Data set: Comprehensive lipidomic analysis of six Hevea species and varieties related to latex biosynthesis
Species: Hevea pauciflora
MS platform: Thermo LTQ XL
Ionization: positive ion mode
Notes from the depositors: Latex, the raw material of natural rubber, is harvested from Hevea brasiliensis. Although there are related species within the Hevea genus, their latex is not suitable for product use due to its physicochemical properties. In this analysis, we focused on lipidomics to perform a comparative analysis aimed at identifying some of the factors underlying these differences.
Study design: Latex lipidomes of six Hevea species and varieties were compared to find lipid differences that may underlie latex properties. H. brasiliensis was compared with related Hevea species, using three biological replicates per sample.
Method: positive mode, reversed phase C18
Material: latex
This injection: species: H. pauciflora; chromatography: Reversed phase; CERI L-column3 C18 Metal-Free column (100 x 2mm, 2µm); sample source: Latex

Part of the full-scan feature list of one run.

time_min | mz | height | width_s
14.00 | 1146.6 | 2.9e3 | 24
14.01 | 716.2 | 8.4e3 | 282
14.01 | 349.2 | 2.2e3 | 17
14.03 | 639.2 | 3.4e3 | 41
14.03 | 487.3 | 2.9e3 | 7
14.03 | 467.4 | 2.2e3 | 19
14.04 | 341.1 | 6.2e3 | 6
14.04 | 313.3 | 4.1e3 | 40
14.04 | 902.7 | 2.8e3 | 12
14.04 | 504.1 | 2.1e3 | 7
14.05 | 221.1 | 3.4e3 | 31
14.05 | 225.0 | 3.4e3 | 15
14.05 | 401.1 | 3.2e3 | 7
14.07 | 1163.7 | 2.3e3 | 12
14.08 | 359.0 | 4.0e3 | 6
14.08 | 519.2 | 3.6e3 | 33
14.09 | 331.2 | 3.3e3 | 6
14.09 | 1260.6 | 2.0e3 | 5
14.11 | 1202.8 | 3.2e3 | 6
14.13 | 429.1 | 6.4e3 | 33
14.13 | 341.1 | 4.7e3 | 8
14.13 | 209.1 | 4.4e3 | 86
14.17 | 312.3 | 2.4e3 | 8
14.24 | 784.5 | 3.8e3 | 11
14.24 | 221.1 | 3.0e3 | 29
14.24 | 349.2 | 2.3e3 | 24
14.34 | 737.2 | 4.3e3 | 65
14.41 | 532.4 | 3.3e3 | 21
14.46 | 249.1 | 2.1e3 | 18
14.51 | 762.3 | 3.7e3 | 36
14.51 | 297.1 | 3.6e3 | 130
14.54 | 1016.7 | 2.5e3 | 17
14.57 | 410.3 | 2.7e3 | 9
14.60 | 503.1 | 6.0e3 | 53
14.62 | 415.1 | 3.1e3 | 26
14.62 | 231.2 | 2.9e3 | 16
14.63 | 327.3 | 7.4e3 | 20
14.64 | 341.1 | 5.9e3 | 6
14.64 | 960.7 | 3.3e3 | 5
14.66 | 792.2 | 3.4e3 | 35
14.67 | 299.1 | 6.0e3 | 114
14.67 | 401.1 | 3.5e3 | 38
14.67 | 219.1 | 2.6e3 | 16
14.68 | 612.5 | 2.9e3 | 5
14.71 | 313.3 | 3.3e3 | 9
14.71 | 532.3 | 2.8e3 | 79
14.71 | 441.3 | 2.7e3 | 29
14.71 | 1260.6 | 2.4e3 | 26
14.72 | 554.4 | 4.1e3 | 10
14.77 | 338.3 | 2.1e3 | 13
14.84 | 331.2 | 2.6e3 | 57
14.91 | 203.1 | 2.2e3 | 31
14.98 | 368.4 | 8.3e3 | 16
14.98 | 223.1 | 6.3e3 | 47
14.98 | 687.2 | 3.8e3 | 26
14.98 | 401.1 | 3.5e3 | 31
15.11 | 231.2 | 3.1e3 | 46
15.11 | 372.1 | 2.2e3 | 37
15.14 | 315.3 | 3.8e3 | 28
15.15 | 359.0 | 5.7e3 | 91
15.20 | 1011.5 | 4.6e3 | 85
15.20 | 313.3 | 3.0e3 | 74
15.23 | 424.3 | 5.6e3 | 13
15.23 | 1106.6 | 3.2e3 | 37
15.29 | 687.2 | 3.0e3 | 54
15.32 | 801.6 | 6.4e3 | 23
15.32 | 509.3 | 3.9e3 | 17
15.38 | 341.1 | 6.5e3 | 30
15.38 | 503.1 | 6.0e3 | 79
15.38 | 219.2 | 5.9e3 | 39
15.49 | 249.1 | 2.0e3 | 64
15.54 | 791.2 | 5.0e3 | 77
15.54 | 639.2 | 2.5e3 | 16
15.66 | 519.3 | 7.7e3 | 15
15.79 | 762.3 | 4.3e3 | 91
15.79 | 519.2 | 3.4e3 | 103
15.79 | 1146.6 | 2.9e3 | 230
15.86 | 411.3 | 3.9e3 | 17
15.96 | 341.1 | 5.4e3 | 20
15.96 | 219.2 | 3.2e3 | 26
15.96 | 767.3 | 2.8e3 | 52
15.96 | 349.2 | 2.2e3 | 28
16.01 | 281.1 | 3.5e3 | 357
16.01 | 209.1 | 3.3e3 | 61
16.01 | 372.1 | 3.0e3 | 38
16.11 | 991.6 | 7.8e3 | 15
16.18 | 986.6 | 6.1e3 | 10
16.18 | 341.1 | 5.8e3 | 20
16.18 | 415.1 | 3.8e3 | 195
16.19 | 870.7 | 2.6e3 | 12
16.22 | 401.1 | 3.4e3 | 51
16.22 | 858.5 | 3.1e3 | 11
16.22 | 532.4 | 2.9e3 | 88
16.22 | 427.2 | 2.7e3 | 11
16.25 | 707.4 | 5.1e3 | 11
16.25 | 841.5 | 4.6e3 | 11
16.31 | 698.2 | 5.0e3 | 332
16.31 | 886.5 | 4.3e3 | 11
16.31 | 534.5 | 3.6e3 | 7
16.33 | 751.6 | 4.1e3 | 34
16.33 | 745.3 | 4.0e3 | 113
16.33 | 842.5 | 3.1e3 | 7
16.33 | 639.2 | 2.4e3 | 18
16.34 | 696.5 | 5.9e3 | 12
16.34 | 231.2 | 2.1e3 | 21
16.35 | 219.2 | 3.1e3 | 16
16.35 | 249.1 | 2.9e3 | 102
16.48 | 203.2 | 2.3e3 | 15
16.48 | 791.4 | 2.2e3 | 21
16.55 | 531.4 | 4.1e3 | 17
16.55 | 487.3 | 3.0e3 | 15
16.67 | 958.6 | 4.9e3 | 15
16.67 | 427.2 | 3.2e3 | 41
16.67 | 349.2 | 2.1e3 | 38
16.74 | 963.6 | 6.2e3 | 22
16.81 | 1237.8 | 8.1e3 | 11
16.93 | 662.5 | 6.7e3 | 18
16.98 | 737.2 | 3.9e3 | 169
17.05 | 341.1 | 5.7e3 | 46
17.05 | 1255.8 | 5.4e3 | 36
17.11 | 519.2 | 4.1e3 | 134
17.11 | 203.2 | 2.0e3 | 40
17.18 | 445.1 | 6.1e3 | 77
17.18 | 639.2 | 3.2e3 | 67
17.25 | 790.4 | 4.3e3 | 205
17.25 | 763.3 | 1.6e3 | 32
17.32 | 291.2 | 6.1e3 | 15
17.32 | 263.2 | 5.2e3 | 15
17.32 | 690.5 | 4.1e3 | 15
17.32 | 812.6 | 3.3e3 | 16
17.39 | 341.1 | 6.2e3 | 46
17.58 | 209.1 | 3.3e3 | 63
17.71 | 780.5 | 8.7e3 | 15
17.71 | 401.1 | 4.3e3 | 97
17.71 | 884.3 | 3.0e3 | 67
17.76 | 713.2 | 2.1e3 | 36
17.83 | 1260.6 | 2.9e3 | 17
17.90 | 530.4 | 5.4e3 | 11
17.90 | 251.2 | 1.4e3 | 26
17.95 | 327.2 | 3.8e3 | 13
17.95 | 532.4 | 2.6e3 | 49
17.95 | 487.3 | 2.6e3 | 49
17.98 | 331.2 | 3.0e3 | 158
17.98 | 504.1 | 2.1e3 | 22
18.04 | 503.1 | 6.6e3 | 240
18.04 | 807.2 | 5.7e3 | 161
18.09 | 585.4 | 5.2e3 | 15
18.09 | 349.2 | 3.2e3 | 69
18.16 | 607.4 | 7.3e3 | 13
18.16 | 790.4 | 4.0e3 | 69
18.16 | 1003.3 | 3.9e3 | 148
18.16 | 779.6 | 3.5e3 | 26
18.16 | 687.2 | 2.9e3 | 77
18.16 | 297.1 | 2.5e3 | 46
18.23 | 998.3 | 3.2e3 | 11
18.28 | 429.1 | 7.2e3 | 87
18.28 | 681.4 | 6.1e3 | 10
18.28 | 415.1 | 3.6e3 | 30
18.28 | 808.2 | 3.4e3 | 57
18.31 | 401.1 | 3.4e3 | 46
18.31 | 251.2 | 1.9e3 | 22
18.35 | 936.7 | 6.1e3 | 15
18.40 | 341.1 | 6.0e3 | 60
18.40 | 813.2 | 2.7e3 | 31
18.46 | 1029.6 | 5.8e3 | 13
18.60 | 1011.5 | 5.6e3 | 118
18.67 | 383.3 | 6.1e3 | 16
18.67 | 519.2 | 5.0e3 | 90
18.67 | 359.0 | 4.9e3 | 71
18.67 | 337.3 | 4.1e3 | 24
18.67 | 209.1 | 4.0e3 | 126
18.74 | 655.5 | 7.7e3 | 20
18.74 | 762.3 | 5.8e3 | 68
18.74 | 745.3 | 4.5e3 | 154
18.74 | 663.5 | 2.5e3 | 33
18.80 | 595.2 | 6.2e3 | 224
18.80 | 335.3 | 5.7e3 | 42
18.87 | 497.2 | 6.1e3 | 170
19.08 | 792.6 | 7.1e3 | 16
19.08 | 297.1 | 2.8e3 | 29
19.14 | 808.2 | 4.4e3 | 44
19.21 | 547.5 | 6.4e3 | 21
19.21 | 603.5 | 5.0e3 | 53
19.21 | 349.2 | 3.2e3 | 32
19.28 | 883.3 | 5.8e3 | 126
19.28 | 790.4 | 4.1e3 | 37
19.35 | 767.3 | 3.0e3 | 28
19.35 | 639.2 | 2.9e3 | 40
19.42 | 636.5 | 6.4e3 | 16
19.49 | 383.3 | 5.3e3 | 39
19.49 | 813.2 | 4.2e3 | 48
19.67 | 415.1 | 6.1e3 | 157
19.73 | 519.2 | 5.6e3 | 59
19.73 | 213.1 | 3.8e3 | 19
19.79 | 721.5 | 5.8e3 | 15
19.79 | 221.1 | 4.0e3 | 325
19.79 | 300.9 | 4.0e3 | 30
19.85 | 1146.5 | 7.0e3 | 31
19.92 | 281.1 | 5.1e3 | 154
19.99 | 659.5 | 8.0e3 | 16
